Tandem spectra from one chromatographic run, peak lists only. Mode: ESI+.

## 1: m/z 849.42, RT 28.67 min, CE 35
m/z Abundance
281.38 25
326.27 32
344.15 41
360.45 25
362.29 31
455.98 39
457.03 50
473.10 26
474.20 37
475.19 100
491.01 25
493.17 50
805.44 55
832.01 43

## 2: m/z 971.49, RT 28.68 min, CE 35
m/z Abundance
471.67 19
659.32 16
684.25 14
693.41 74
709.35 66
785.22 12
818.50 19
820.88 14
857.56 17
867.36 13
903.49 20
926.97 33
927.61 25
953.45 100

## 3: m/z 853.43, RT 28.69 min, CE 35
m/z Abundance
284.18 58
345.07 55
350.19 53
363.11 58
459.09 58
460.24 52
477.32 66
478.32 76
495.22 75
496.17 85
532.34 58
724.35 46
807.66 90
808.56 100

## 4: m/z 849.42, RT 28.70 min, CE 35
m/z Abundance
326.26 59
327.38 46
344.01 48
362.14 50
456.21 53
457.11 55
473.91 80
475.06 100
476.17 81
492.14 71
493.12 69
494.05 80
804.57 51
805.76 47

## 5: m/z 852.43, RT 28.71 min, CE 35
m/z Abundance
310.23 35
346.04 37
362.77 48
458.20 43
459.18 50
476.18 50
477.09 100
495.09 41
530.38 39
598.50 31
806.55 45
807.45 40
833.57 39
834.48 52

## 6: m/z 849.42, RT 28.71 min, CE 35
m/z Abundance
457.29 23
474.32 39
475.24 68
492.76 100
595.89 21
647.36 23
787.56 26
804.33 22
805.40 78
814.52 33
817.49 26
831.76 46
832.63 44
833.95 21

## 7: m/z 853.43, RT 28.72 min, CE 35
m/z Abundance
312.23 59
327.54 57
353.25 78
362.73 52
459.96 55
477.47 85
478.31 83
493.03 63
496.01 52
531.56 58
807.77 100
809.76 90
820.97 59
834.54 83

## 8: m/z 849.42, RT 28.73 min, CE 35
m/z Abundance
325.53 39
362.03 29
455.92 59
472.96 24
474.15 100
490.29 27
492.31 49
653.83 31
742.45 29
803.91 44
804.64 40
816.26 28
824.46 24
831.22 48

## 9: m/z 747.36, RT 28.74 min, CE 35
m/z Abundance
375.44 23
393.38 55
395.40 19
421.31 71
439.33 100
449.41 12
467.28 38
655.33 42
683.18 22
701.16 98
702.31 12
703.44 11
728.58 12
729.33 50

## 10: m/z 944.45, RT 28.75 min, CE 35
m/z Abundance
439.11 11
457.23 38
485.09 11
611.42 16
628.91 8
701.07 30
718.84 8
747.27 100
767.52 8
856.86 7
898.52 17
899.52 27
911.31 9
925.56 10

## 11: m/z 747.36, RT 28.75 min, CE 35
m/z Abundance
375.35 21
393.31 49
395.33 21
421.34 69
422.46 15
439.29 83
440.45 18
467.32 34
655.32 34
656.47 14
683.20 21
701.16 100
702.25 47
729.27 24

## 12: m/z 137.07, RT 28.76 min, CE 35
m/z Abundance
81.05 3
89.96 100
91.01 3
95.07 7
108.05 1
109.09 3
118.90 4
120.03 8
125.00 1

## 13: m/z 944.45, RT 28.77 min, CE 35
m/z Abundance
457.18 44
458.40 27
502.85 24
647.26 12
702.12 15
719.84 21
729.19 14
747.25 50
748.28 100
783.76 12
896.90 17
899.54 19
900.55 24
926.62 27

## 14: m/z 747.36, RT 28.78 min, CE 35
m/z Abundance
355.41 11
375.31 24
393.36 54
395.49 22
403.42 11
421.33 72
439.38 89
449.39 12
467.36 33
655.31 37
683.21 25
701.20 100
702.44 13
729.20 51

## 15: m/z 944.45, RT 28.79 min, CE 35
m/z Abundance
377.36 4
421.13 10
439.32 12
457.25 44
485.17 9
503.07 15
648.27 5
701.27 12
747.13 100
768.60 5
898.30 5
899.39 20
908.72 9
925.63 8

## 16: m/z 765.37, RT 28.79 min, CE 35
m/z Abundance
503.39 20
556.35 26
574.06 33
629.44 22
659.49 30
674.84 46
680.18 21
685.59 40
707.49 29
719.26 38
720.50 87
728.31 29
729.37 31
747.47 100

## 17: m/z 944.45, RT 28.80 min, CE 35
m/z Abundance
421.45 35
457.31 50
458.37 70
701.08 39
720.30 64
730.25 56
746.98 50
748.15 100
769.59 52
814.60 38
899.39 60
900.43 93
926.31 77
927.24 48

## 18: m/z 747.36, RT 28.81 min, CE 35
m/z Abundance
393.25 46
394.32 24
395.47 29
421.28 51
422.42 35
439.21 66
440.24 51
468.35 25
655.24 25
656.28 37
701.16 75
702.24 100
729.37 26
730.41 29

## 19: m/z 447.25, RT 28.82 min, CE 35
m/z Abundance
254.22 46
255.08 53
256.02 67
281.31 21
282.12 41
283.01 29
323.24 22
324.08 26
356.28 24
357.06 75
358.04 100
361.04 21
375.05 53
376.03 51

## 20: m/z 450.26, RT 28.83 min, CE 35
m/z Abundance
255.17 34
256.30 23
257.21 74
283.34 31
284.15 35
307.22 16
325.12 31
341.08 16
358.19 33
358.97 100
362.12 32
376.94 49
392.36 34
432.70 44

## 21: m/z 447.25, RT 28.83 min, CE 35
m/z Abundance
206.06 14
252.94 38
255.01 74
281.09 16
281.92 43
300.15 13
305.02 15
323.09 25
339.18 15
356.28 25
357.10 100
360.17 25
375.06 45
430.57 32

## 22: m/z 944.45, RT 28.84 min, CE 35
m/z Abundance
439.34 36
457.26 92
503.07 31
629.08 20
700.75 38
701.55 25
718.79 23
729.22 25
747.32 100
881.54 17
898.47 31
899.42 78
900.32 23
925.79 47

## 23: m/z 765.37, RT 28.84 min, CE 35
m/z Abundance
456.94 13
473.55 12
495.22 11
511.01 21
617.39 11
635.67 19
675.21 45
703.70 31
709.76 12
720.26 81
727.44 16
733.31 12
743.12 19
747.30 100

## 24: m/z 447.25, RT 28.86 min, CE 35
m/z Abundance
176.86 19
253.13 24
254.26 50
255.13 64
256.02 69
282.21 41
283.05 42
323.02 28
324.01 28
357.04 100
357.99 90
359.10 22
375.01 45
375.98 48

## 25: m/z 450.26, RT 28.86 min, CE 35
m/z Abundance
208.07 13
255.14 29
256.30 17
257.12 62
283.25 18
284.00 30
318.96 22
325.07 26
358.04 20
359.09 100
362.22 26
376.93 45
392.31 32
432.62 24

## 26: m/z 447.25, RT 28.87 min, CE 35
m/z Abundance
206.02 13
237.00 13
253.14 26
254.37 16
255.13 58
281.17 16
281.99 37
300.14 17
322.94 34
356.25 19
357.12 100
360.06 22
375.03 49
430.20 15

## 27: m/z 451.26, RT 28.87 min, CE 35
m/z Abundance
217.16 24
256.16 31
257.32 27
258.07 62
284.31 24
285.15 30
291.21 35
320.15 44
326.04 28
359.04 20
359.96 100
363.27 47
378.11 27
393.24 83

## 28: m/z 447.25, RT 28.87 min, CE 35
m/z Abundance
236.10 16
252.07 25
253.05 19
253.99 72
280.17 20
281.11 43
299.23 17
322.08 36
338.05 16
355.12 28
356.11 100
359.07 21
373.12 20
374.08 39

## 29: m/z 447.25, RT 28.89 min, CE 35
m/z Abundance
252.95 25
254.14 37
255.07 66
256.06 64
282.08 44
283.01 37
323.00 24
323.95 33
356.23 27
357.18 100
358.12 81
375.19 65
376.03 36
430.53 22

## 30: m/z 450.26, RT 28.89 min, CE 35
m/z Abundance
239.17 18
255.15 34
256.54 45
257.16 70
282.97 21
284.07 47
319.03 22
324.94 34
358.38 44
359.17 100
362.28 31
376.97 69
392.32 28
432.62 28

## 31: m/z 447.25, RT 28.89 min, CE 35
m/z Abundance
176.79 9
253.11 34
254.29 16
255.07 59
281.08 13
281.87 38
300.07 18
322.95 27
339.00 17
356.97 100
360.25 13
374.47 25
375.19 35
430.78 25

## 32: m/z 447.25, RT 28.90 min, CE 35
m/z Abundance
236.15 16
252.11 43
253.10 15
254.01 75
280.34 30
281.07 40
299.05 18
322.15 38
338.03 18
355.27 43
356.12 100
359.02 25
373.79 59
429.62 14

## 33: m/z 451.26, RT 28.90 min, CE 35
m/z Abundance
217.08 24
256.14 34
257.18 19
258.06 64
285.04 42
291.14 25
319.37 23
320.07 39
326.12 33
359.31 32
360.14 100
363.26 45
378.00 53
393.30 71

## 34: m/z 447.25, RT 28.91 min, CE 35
m/z Abundance
253.14 18
254.21 46
255.15 66
256.03 67
282.07 42
282.99 38
300.14 18
323.03 27
323.99 28
357.01 100
358.01 86
361.12 22
374.92 53
375.97 49

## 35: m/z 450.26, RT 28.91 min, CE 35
m/z Abundance
255.07 30
256.27 16
257.14 71
283.17 16
283.93 35
307.14 13
319.09 18
325.07 27
357.97 13
359.02 100
362.06 33
376.82 56
392.25 26
432.77 15

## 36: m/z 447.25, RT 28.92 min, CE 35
m/z Abundance
237.06 21
253.13 25
254.96 91
281.11 12
282.02 41
300.22 18
305.09 13
323.11 29
339.16 21
356.09 13
357.06 100
360.24 32
375.06 47
430.74 22

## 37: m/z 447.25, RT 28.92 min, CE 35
m/z Abundance
252.16 32
253.30 23
254.09 69
280.32 26
281.06 33
299.07 15
322.18 25
338.09 15
355.15 25
356.06 100
359.11 16
373.27 17
373.96 51
429.49 12

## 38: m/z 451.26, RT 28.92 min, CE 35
m/z Abundance
217.12 21
256.18 34
258.03 67
284.31 25
285.14 35
291.18 25
319.37 38
320.15 25
326.19 26
358.95 19
359.97 100
363.24 42
377.99 39
393.32 67

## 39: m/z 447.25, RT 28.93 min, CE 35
m/z Abundance
253.11 27
254.09 41
255.07 76
256.07 69
282.19 48
282.99 35
322.99 33
324.03 27
356.27 32
357.10 97
358.03 100
361.15 25
374.93 56
375.96 60

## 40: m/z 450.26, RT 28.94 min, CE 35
m/z Abundance
208.17 15
255.08 28
256.06 17
257.11 56
283.25 15
284.05 40
324.94 32
341.05 15
358.22 27
358.99 100
362.25 28
376.91 48
392.37 20
432.71 20

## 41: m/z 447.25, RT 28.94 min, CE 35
m/z Abundance
237.06 15
253.02 31
255.08 78
280.99 17
282.01 39
322.92 26
339.21 12
356.38 21
357.03 100
360.18 24
374.39 19
375.14 44
430.04 12
430.90 15

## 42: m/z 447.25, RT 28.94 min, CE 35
m/z Abundance
236.02 14
251.45 12
252.17 21
253.28 21
254.04 71
280.19 18
281.05 43
299.15 14
322.07 30
355.39 20
356.00 100
359.16 19
373.99 47
429.54 14

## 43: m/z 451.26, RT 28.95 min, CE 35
m/z Abundance
217.05 22
256.23 24
257.33 26
258.14 52
285.00 35
291.10 24
319.31 22
320.14 31
326.04 30
359.96 100
363.22 43
378.05 44
393.25 68
433.71 22

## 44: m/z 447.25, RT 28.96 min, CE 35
m/z Abundance
254.07 39
255.05 72
256.04 66
281.41 29
282.20 40
283.01 34
323.08 27
323.99 32
356.97 99
358.01 100
359.04 29
361.13 25
374.99 66
376.02 54

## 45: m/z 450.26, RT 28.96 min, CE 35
m/z Abundance
207.96 13
239.13 16
255.20 30
256.91 82
283.22 19
284.04 38
318.92 17
325.10 20
358.04 22
359.01 100
362.23 28
377.06 52
392.37 25
432.77 21

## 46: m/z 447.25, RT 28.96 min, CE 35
m/z Abundance
237.10 13
252.99 33
254.87 70
281.15 16
282.03 38
323.15 20
338.97 16
355.80 11
356.97 100
360.16 19
374.49 13
375.10 47
430.30 13
430.98 18

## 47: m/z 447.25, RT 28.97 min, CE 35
m/z Abundance
236.07 11
252.13 37
253.02 20
254.02 83
279.96 23
280.99 57
299.24 15
322.08 28
338.05 18
355.13 39
356.03 100
359.20 26
373.21 26
373.98 46

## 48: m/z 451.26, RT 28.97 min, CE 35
m/z Abundance
217.07 22
256.06 30
258.10 66
283.97 18
285.12 36
291.17 23
319.32 24
320.06 34
326.13 23
360.06 100
363.17 45
377.90 46
393.39 69
433.84 18

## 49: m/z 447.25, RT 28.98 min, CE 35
m/z Abundance
253.05 23
254.08 33
255.00 64
256.02 62
282.14 35
283.03 38
322.98 21
323.95 31
356.50 37
357.15 73
357.95 100
361.18 19
375.03 50
375.94 42

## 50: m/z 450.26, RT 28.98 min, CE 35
m/z Abundance
255.13 31
256.30 21
257.07 54
283.14 16
284.12 37
319.17 19
325.06 33
341.07 14
358.17 33
359.02 100
362.28 34
377.09 47
392.32 30
432.81 25

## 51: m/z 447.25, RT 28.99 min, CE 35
m/z Abundance
206.10 17
253.09 40
254.23 24
255.08 72
281.12 18
281.95 51
300.13 18
305.19 18
323.13 38
356.40 38
357.02 100
360.32 17
374.96 51
430.68 26

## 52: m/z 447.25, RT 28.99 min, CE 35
m/z Abundance
252.16 36
253.39 33
254.04 74
280.33 34
281.08 51
299.11 15
303.99 16
321.98 41
338.22 17
355.50 56
356.13 100
359.07 28
372.93 15
373.93 55

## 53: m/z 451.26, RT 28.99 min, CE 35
m/z Abundance
217.12 23
256.09 25
257.07 19
258.03 59
284.13 19
285.10 35
291.21 21
320.02 42
326.05 31
360.01 100
363.13 49
378.13 38
393.34 76
433.69 20

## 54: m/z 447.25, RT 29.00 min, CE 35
m/z Abundance
253.13 21
254.15 40
255.08 59
256.06 70
282.08 39
282.97 36
322.94 26
324.06 25
356.99 80
357.98 100
358.98 23
361.14 20
374.99 50
375.99 40

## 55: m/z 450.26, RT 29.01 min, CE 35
m/z Abundance
208.15 17
255.09 35
256.20 20
257.12 70
284.11 45
302.12 23
325.15 33
341.02 19
358.30 41
359.11 100
362.23 40
376.97 57
392.38 30
432.68 25

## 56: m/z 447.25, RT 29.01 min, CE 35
m/z Abundance
237.23 20
253.19 38
254.08 20
255.13 96
281.45 36
282.08 38
304.98 23
322.83 56
339.15 19
356.49 25
357.13 100
360.22 36
374.96 66
430.62 46

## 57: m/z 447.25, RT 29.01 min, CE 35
m/z Abundance
236.20 11
252.13 31
253.25 23
254.02 63
280.25 21
281.10 36
299.14 17
304.25 11
322.10 32
355.26 29
355.99 100
359.19 17
373.94 48
429.77 11

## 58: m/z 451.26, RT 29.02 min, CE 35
m/z Abundance
256.09 36
258.06 73
284.33 25
285.19 30
291.11 24
319.32 27
320.15 40
326.03 36
359.42 25
360.06 100
363.15 52
377.93 51
393.27 79
433.75 26

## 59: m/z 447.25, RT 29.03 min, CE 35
m/z Abundance
253.10 23
254.25 46
255.20 76
256.10 65
282.08 42
283.06 41
322.94 29
324.11 28
357.02 99
358.03 100
360.19 20
375.00 56
375.99 50
430.82 27

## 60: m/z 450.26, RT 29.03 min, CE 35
m/z Abundance
255.10 29
256.21 24
257.13 79
283.34 32
284.14 39
302.19 19
325.07 32
341.12 21
358.27 24
358.95 100
362.18 40
376.86 63
392.25 38
432.69 26

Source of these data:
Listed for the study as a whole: Medicago truncatula, blank sample
MS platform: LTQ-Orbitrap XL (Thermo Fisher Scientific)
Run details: cultivar: Jemalong A17; treatment: 13C-labeled; organism: Medicago truncatula; tissue: shoot
Title: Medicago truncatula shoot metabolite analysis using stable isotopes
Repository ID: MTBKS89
